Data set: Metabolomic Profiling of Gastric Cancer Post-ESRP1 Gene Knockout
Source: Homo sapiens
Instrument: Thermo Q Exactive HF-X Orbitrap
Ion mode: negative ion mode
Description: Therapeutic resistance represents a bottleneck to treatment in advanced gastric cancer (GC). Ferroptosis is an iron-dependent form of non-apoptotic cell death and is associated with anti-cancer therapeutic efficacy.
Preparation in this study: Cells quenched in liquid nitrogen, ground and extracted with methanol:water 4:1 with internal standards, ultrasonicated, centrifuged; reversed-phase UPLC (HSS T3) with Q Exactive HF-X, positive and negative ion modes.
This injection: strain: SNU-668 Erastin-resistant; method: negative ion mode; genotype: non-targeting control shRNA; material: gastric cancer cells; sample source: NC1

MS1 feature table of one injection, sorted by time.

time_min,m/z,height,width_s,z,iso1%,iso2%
2.03,89.0386,7.1e5,1,-,-,-
2.03,87.0076,6.8e5,166,-,-,-
2.03,116.0706,6.2e5,41,-,-,-
2.03,104.9527,4.8e5,5,-,-,-
2.03,89.0069,4.7e5,2,-,-,-
2.03,92.9269,2.1e6,2,-,-,-
2.03,157.8620,1.6e6,231,-,-,-
2.04,159.8591,1.1e6,46,-,-,-
2.04,217.8828,3.1e5,18,-,-,-
2.04,190.8917,2.8e5,16,-,-,-
2.04,89.0391,7.6e5,2,-,-,-
2.06,90.9867,6.6e5,8,-,-,-
2.06,96.9511,3.4e5,2,-,-,-
2.06,130.0863,1.7e6,5,-,-,-
2.06,184.9435,3.5e5,25,-,-,-
2.07,213.8887,2.3e6,30,-,-,-
2.07,132.9453,1.1e6,3,-,-,-
2.07,249.8656,3.1e5,19,-,-,-
2.07,80.9737,1.7e6,4,-,-,-
2.10,92.9269,1.9e6,3,-,-,-
2.10,215.8857,1.5e6,28,-,-,-
2.10,198.8077,5.3e5,58,-,-,-
2.10,182.9464,4.0e5,26,-,-,-
2.10,154.8976,3.3e5,35,-,-,-
2.11,201.8014,2.1e6,80,1,4,-
2.11,193.8149,1.0e6,80,-,-,-
2.11,122.8931,8.9e5,28,-,-,-
2.11,125.8721,4.5e5,34,-,-,-
2.11,194.9725,2.8e5,47,-,-,-
2.11,92.9269,1.7e6,2,-,-,-
2.11,251.8626,3.4e5,18,-,-,-
2.12,132.9453,7.6e5,7,-,-,-
2.13,78.9580,2.7e6,1,-,-,-
2.13,90.0269,1.4e6,2,-,-,-
2.13,146.9695,4.9e5,46,-,-,-
2.13,108.9008,2.9e5,2,-,-,-
2.13,360.1408,6.0e5,13,-,-,-
2.16,78.9580,2.4e6,2,-,-,-
2.17,130.0866,1.4e6,1,-,-,-
2.18,127.8692,2.9e5,52,-,-,-
2.19,89.0383,7.1e5,2,-,-,-
2.19,78.9580,1.9e6,1,-,-,-
2.21,92.9269,1.5e6,3,-,-,-
2.21,130.0866,1.4e6,1,-,-,-
2.24,90.9857,5.8e5,1,-,-,-
2.24,78.9579,1.7e6,3,-,-,-
2.26,80.9737,1.3e6,2,-,-,-
2.26,192.9753,5.7e5,77,-,-,-
2.29,80.9737,1.3e6,13,-,-,-
2.29,102.9557,1.2e6,16,-,-,-
2.29,89.0262,4.2e5,3,-,-,-
2.29,111.0189,1.7e6,4,-,-,-
2.29,121.0284,4.3e5,81,-,-,-
2.31,89.0392,6.9e5,7,-,-,-
2.32,130.9826,6.1e5,14,-,-,-
2.32,217.1188,3.6e5,11,-,-,-
2.35,218.9818,3.1e5,42,-,-,-
2.37,90.9858,5.6e5,2,-,-,-
2.37,130.0863,1.6e6,4,-,-,-
2.41,417.1620,9.3e5,13,-,-,-
2.43,130.0863,1.8e6,4,-,-,-
2.44,111.0190,1.6e6,1,-,-,-
2.44,128.0343,1.4e6,38,-,-,-
2.44,207.9306,9.6e5,65,-,-,-
2.44,156.9984,4.5e5,70,-,-,-
2.45,91.0181,6.2e5,4,-,-,-
2.45,90.9858,5.0e5,2,-,-,-
2.47,90.9869,6.4e5,1,-,-,-
2.47,90.9993,2.9e5,3,-,-,-
2.48,111.0189,1.6e6,6,-,-,-
2.48,245.1139,5.4e5,13,-,-,-
2.49,203.0041,7.4e5,68,-,-,-
2.49,80.9737,1.0e6,1,-,-,-
2.51,130.9826,7.1e5,9,-,-,-
2.51,130.0863,1.6e6,4,-,-,-
2.51,120.9537,3.7e5,42,1,16,-
2.52,90.9862,6.4e5,8,-,-,-
2.52,89.0074,6.1e5,5,-,-,-
2.54,91.0048,6.0e5,1,-,-,-
2.54,90.9993,2.9e5,6,-,-,-
2.54,103.0389,6.8e5,43,-,-,-
2.56,102.9557,1.2e6,8,-,-,-
2.56,136.0336,3.1e5,11,-,-,-
2.58,111.0189,1.6e6,45,-,-,-
2.59,221.8512,4.8e5,66,-,-,-
2.60,148.9488,3.2e6,39,-,-,-
2.60,174.9553,1.6e6,68,-,-,-
2.60,190.9277,6.6e5,68,-,-,-
2.62,102.9557,1.3e6,6,-,-,-
2.63,91.0185,6.5e5,7,-,-,-
2.63,91.0040,6.0e5,2,-,-,-
2.64,90.0266,1.1e6,3,-,-,-
2.64,90.9993,2.8e5,3,-,-,-
2.65,235.9257,6.7e5,60,-,-,-
2.66,94.9239,7.8e5,8,-,-,-
2.66,197.9017,4.8e5,76,-,-,-
2.67,122.8936,5.5e5,2,-,-,-
2.67,90.9993,3.3e5,2,-,-,-
2.67,203.8437,3.3e5,66,-,-,-
2.70,102.9557,1.2e6,8,-,-,-
